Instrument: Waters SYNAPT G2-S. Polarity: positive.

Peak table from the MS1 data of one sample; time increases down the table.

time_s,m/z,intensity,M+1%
168,599.0867,2.0e3,-
168,236.9701,1.7e3,-
168,349.1170,1.4e3,-
168,275.9927,1.2e3,-
168,137.3481,1.1e3,-
168,239.1016,9.3e2,-
168,632.0846,9.0e2,-
168,261.9776,8.8e2,-
168,221.9831,7.6e2,-
168,198.1598,6.4e2,-
168,364.0645,6.0e2,-
171,591.0832,8.0e3,-
171,311.0304,7.1e3,-
171,174.9924,4.5e3,-
171,249.9781,4.4e3,-
171,525.1411,4.4e3,-
171,676.1645,4.1e3,-
171,120.0192,3.7e3,-
171,692.1306,2.7e3,-
171,263.0749,2.2e3,-
171,319.0823,1.6e3,-
171,575.1196,1.5e3,-
171,323.0056,1.4e3,-
171,613.0638,1.3e3,-
171,743.2016,1.3e3,-
171,225.9784,1.2e3,-
171,190.9655,1.1e3,-
171,136.0143,1.1e3,-
171,601.0802,9.5e2,-
171,368.0042,9.1e2,-
171,619.0875,8.3e2,-
171,193.0032,8.1e2,-
171,260.1959,5.7e2,-
176,174.0386,6.2e3,-
176,510.1926,3.8e3,-
176,308.0827,1.9e3,-
176,438.1959,1.8e3,-
176,369.0123,4.9e2,-
180,532.1745,4.4e3,24
180,550.1598,2.4e3,-
180,512.0079,1.7e3,-
180,371.6030,1.6e3,-
180,742.2043,1.3e3,-
180,637.1412,1.1e3,-
180,185.0973,8.6e2,-
180,680.1084,7.0e2,-
180,504.7488,6.1e2,-
183,365.1045,6.5e3,-
183,370.0512,6.1e3,-
183,152.0707,4.9e3,-
183,203.0523,4.4e3,-
183,174.0540,2.7e3,-
183,468.1317,2.2e3,-
183,136.0758,2.1e3,-
183,347.0942,2.0e3,-
183,671.1988,1.7e3,-
183,150.0565,1.1e3,-
183,127.1227,1.1e3,-
183,528.1604,8.1e2,-
188,217.1047,6.1e3,-
188,275.1746,3.2e3,-
188,297.1013,3.1e3,-
188,349.1389,2.3e3,-
188,137.1081,2.1e3,-
188,385.7152,1.9e3,50
188,397.2098,1.6e3,-
188,387.2138,1.1e3,-
188,194.0679,1.1e3,-
188,440.2302,1.0e3,-
188,156.0420,9.1e2,-
192,149.0597,7.6e3,-
192,175.0075,7.4e3,-
192,131.0494,5.3e3,-
192,119.0703,5.0e3,-
192,204.0330,3.3e3,-
192,107.0490,1.9e3,-
192,250.0386,1.9e3,-
192,664.1129,1.4e3,-
197,593.1915,6.5e3,-
197,632.0713,4.9e3,-
197,626.0553,3.5e3,-
197,542.0650,2.6e3,-
197,666.1273,2.4e3,-
197,226.0234,2.3e3,-
197,524.0557,2.1e3,-
197,688.1121,1.9e3,-
197,272.0197,1.5e3,-
197,649.1038,1.2e3,-
197,361.2009,9.3e2,-
197,481.9528,7.4e2,-
200,269.1099,7.9e3,-
200,439.2265,5.1e3,-
200,310.1754,3.8e3,-
200,232.0823,2.7e3,-
200,254.1611,2.6e3,-
200,461.2089,2.0e3,-
200,195.1121,1.3e3,-
200,468.2503,7.8e2,-
200,367.2097,7.7e2,-
205,612.2966,6.6e3,24
205,420.1553,4.5e3,-
205,634.2782,3.5e3,-
205,656.2585,2.5e3,-
205,156.0774,1.6e3,-
205,509.2469,1.2e3,-
205,462.2419,6.1e2,-
209,487.2663,8.1e3,-
209,159.0918,6.6e3,13
209,143.0728,6.2e3,-
209,498.2569,6.0e3,61
209,132.0808,5.6e3,-
209,142.0652,5.1e3,-
209,130.0654,3.5e3,-
209,306.1893,3.3e3,-
209,117.0574,2.7e3,-
209,115.0542,2.6e3,-
209,265.0338,2.4e3,-
209,484.7522,2.2e3,-
209,160.0758,2.0e3,-
209,205.0972,1.8e3,-
209,434.2291,1.7e3,-
209,339.0545,1.7e3,-
209,214.0181,1.7e3,-
209,311.0309,1.6e3,-
209,602.3055,1.5e3,-
209,179.0482,9.1e2,-
209,425.1830,8.9e2,-
209,366.1073,8.7e2,-
209,490.2246,7.4e2,-
209,689.2168,7.3e2,-
209,187.0081,6.3e2,-
209,522.2605,6.2e2,-
213,412.1448,3.9e3,-
213,252.0737,3.4e3,-
213,486.0615,2.9e3,-
213,308.0902,2.9e3,-
213,381.2119,2.3e3,-
213,423.2300,1.5e3,-
213,117.0701,1.3e3,-
213,439.2280,1.3e3,-
213,141.9590,6.6e2,-
218,350.1203,7.6e3,-
218,292.1174,6.6e3,-
218,230.0958,5.5e3,-
218,262.0838,5.5e3,-
218,423.2373,3.1e3,42
218,557.2487,2.9e3,62
218,380.1933,1.8e3,-
218,344.1955,1.6e3,-
218,425.2050,1.5e3,60
218,363.1659,1.4e3,-
218,594.2963,1.1e3,-
218,475.1290,1.0e3,-
218,145.0624,9.0e2,-
218,382.2275,8.4e2,-
221,243.0441,4.6e3,-
221,468.2430,3.1e3,-
221,280.1215,2.4e3,-
221,491.7598,1.7e3,-
221,272.1706,1.7e3,-
221,543.5363,1.2e3,-
221,155.0817,9.6e2,-
221,414.2685,9.3e2,-
221,175.1188,7.3e2,-
226,476.1868,3.5e3,-
226,543.2792,2.9e3,-
226,427.7309,2.8e3,-
226,440.7567,1.9e3,-
226,438.7216,1.2e3,-
226,151.9221,1.1e3,-
226,157.0827,1.1e3,-
226,493.2602,1.1e3,-
226,432.2403,9.8e2,-
226,370.2039,9.3e2,-
226,462.7349,9.2e2,-
226,214.9178,8.0e2,-
230,268.9104,1.1e3,-
230,451.7457,1.0e3,-
230,487.2543,1.0e3,-
230,444.2420,9.3e2,-
235,455.7625,2.1e3,82
235,427.2500,2.0e3,-
235,438.2427,1.9e3,-
235,434.7343,1.4e3,-
235,286.1769,1.1e3,-
238,424.7373,1.7e3,-
238,383.2282,1.3e3,-
238,385.2537,1.2e3,-
238,149.9067,6.8e2,-
242,152.0706,7.8e3,-
242,354.1835,7.5e3,-
242,421.1585,6.1e3,-
242,436.1297,5.2e3,-
242,520.6028,3.5e3,-
242,195.1121,1.1e3,-
242,316.1870,9.7e2,-
242,439.5163,9.3e2,-
242,515.2721,7.6e2,-
242,497.0995,6.8e2,-
247,184.0969,7.7e3,-
